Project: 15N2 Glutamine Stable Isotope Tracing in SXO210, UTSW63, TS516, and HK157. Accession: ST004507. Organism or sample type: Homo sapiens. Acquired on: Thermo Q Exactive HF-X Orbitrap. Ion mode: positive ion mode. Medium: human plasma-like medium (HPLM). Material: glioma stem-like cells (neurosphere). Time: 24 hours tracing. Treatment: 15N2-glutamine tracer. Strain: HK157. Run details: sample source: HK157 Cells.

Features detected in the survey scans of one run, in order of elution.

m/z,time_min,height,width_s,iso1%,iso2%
360.864,11.12,3.2e4,21,-,-
209.164,11.12,2.2e4,16,-,-
88.112,11.14,6.5e4,63,-,-
234.917,11.14,2.7e4,8,-,-
107.966,11.14,2.1e4,36,-,-
424.100,11.16,5.1e4,9,-,-
412.888,11.16,2.5e4,28,-,-
142.086,11.16,2.2e4,22,-,-
396.841,11.16,2.1e4,19,-,-
162.112,11.16,2.1e4,20,-,-
313.112,11.18,2.2e4,16,-,-
268.132,11.18,2.2e4,19,-,-
284.847,11.20,2.9e4,12,-,-
224.063,11.20,2.5e4,22,-,-
312.899,11.20,2.4e4,32,-,-
148.096,11.20,2.3e4,22,-,-
112.075,11.20,2.3e4,29,-,-
300.821,11.20,2.0e4,7,-,-
115.050,11.22,2.1e4,23,-,-
286.848,11.24,4.7e4,9,-,-
302.822,11.24,3.9e4,7,-,-
283.848,11.24,3.2e4,11,-,-
296.824,11.24,2.8e4,7,-,-
299.823,11.26,2.8e4,7,-,-
107.085,11.26,2.5e4,30,-,-
200.968,11.26,2.4e4,21,-,-
93.070,11.26,2.1e4,18,-,-
97.065,11.26,2.1e4,15,-,-
354.856,11.26,2.0e4,8,-,-
280.849,11.28,3.0e4,8,-,-
171.132,11.28,2.6e4,46,-,-
396.989,11.28,2.3e4,21,-,-
148.060,11.28,2.2e4,15,-,-
628.380,11.30,2.6e4,18,-,-
400.886,11.30,2.3e4,30,-,-
107.967,11.30,2.1e4,8,-,-
203.150,11.31,1.4e5,16,-,-
118.088,11.31,4.0e4,19,-,-
296.101,11.31,2.7e4,19,-,-
244.190,11.31,2.0e4,26,-,-
200.893,11.33,5.2e4,87,-,-
178.035,11.35,2.7e4,42,-,-
150.026,11.35,2.6e4,13,-,-
180.903,11.37,5.9e4,23,-,-
83.061,11.37,3.9e4,13,-,-
218.936,11.37,2.7e4,94,-,-
357.007,11.37,2.0e4,28,-,-
396.915,11.39,2.6e4,43,-,-
172.116,11.39,2.1e4,25,-,-
112.112,11.41,2.9e4,49,-,-
139.988,11.41,2.3e4,25,-,-
115.050,11.41,2.1e4,13,-,-
115.094,11.43,2.8e4,68,-,-
403.178,11.43,2.8e4,12,-,-
298.186,11.45,7.0e4,20,-,-
90.074,11.45,3.7e4,5,-,-
194.997,11.45,3.3e4,84,-,-
122.056,11.47,5.9e4,14,-,-
146.925,11.47,5.2e4,63,-,-
169.133,11.47,3.4e4,22,-,-
122.088,11.47,3.2e4,28,-,-
107.966,11.47,2.4e4,41,-,-
209.012,11.47,2.2e4,23,-,-
194.153,11.47,2.1e4,36,-,-
85.051,11.47,2.1e4,20,-,-
523.996,11.49,6.0e4,23,-,-
372.070,11.49,3.1e4,94,-,-
220.925,11.49,3.1e4,61,-,-
224.062,11.49,2.5e4,16,-,-
110.060,11.49,2.5e4,55,-,-
121.101,11.49,2.2e4,14,-,-
85.076,11.49,2.1e4,32,-,-
124.085,11.51,3.5e4,15,-,-
524.993,11.51,3.4e4,22,-,-
147.076,11.51,2.4e4,48,-,-
234.909,11.51,2.2e4,12,-,-
434.866,11.51,2.1e4,30,-,-
282.838,11.51,2.1e4,9,-,-
241.091,11.51,2.0e4,12,-,-
244.932,11.53,4.9e4,74,-,-
652.839,11.53,2.9e4,14,-,-
112.075,11.53,2.8e4,32,-,-
160.096,11.53,2.4e4,29,-,-
189.159,11.55,1.6e5,15,-,-
404.175,11.55,2.5e4,61,-,-
545.978,11.55,2.2e4,14,-,-
281.050,11.55,2.2e4,34,-,-
184.073,11.55,2.1e4,7,-,-
335.014,11.55,2.0e4,7,-,-
102.091,11.57,1.8e5,401,-,-
171.132,11.57,2.7e4,18,-,-
136.061,11.59,1.5e5,25,-,-
224.841,11.59,5.7e4,33,-,-
90.074,11.59,4.9e4,27,-,-
132.084,11.59,2.7e4,27,-,-
336.846,11.59,2.7e4,14,-,-
321.912,11.59,2.5e4,52,-,-
105.074,11.59,2.2e4,23,-,-
163.018,11.59,2.0e4,7,-,-
122.057,11.61,3.6e4,6,-,-
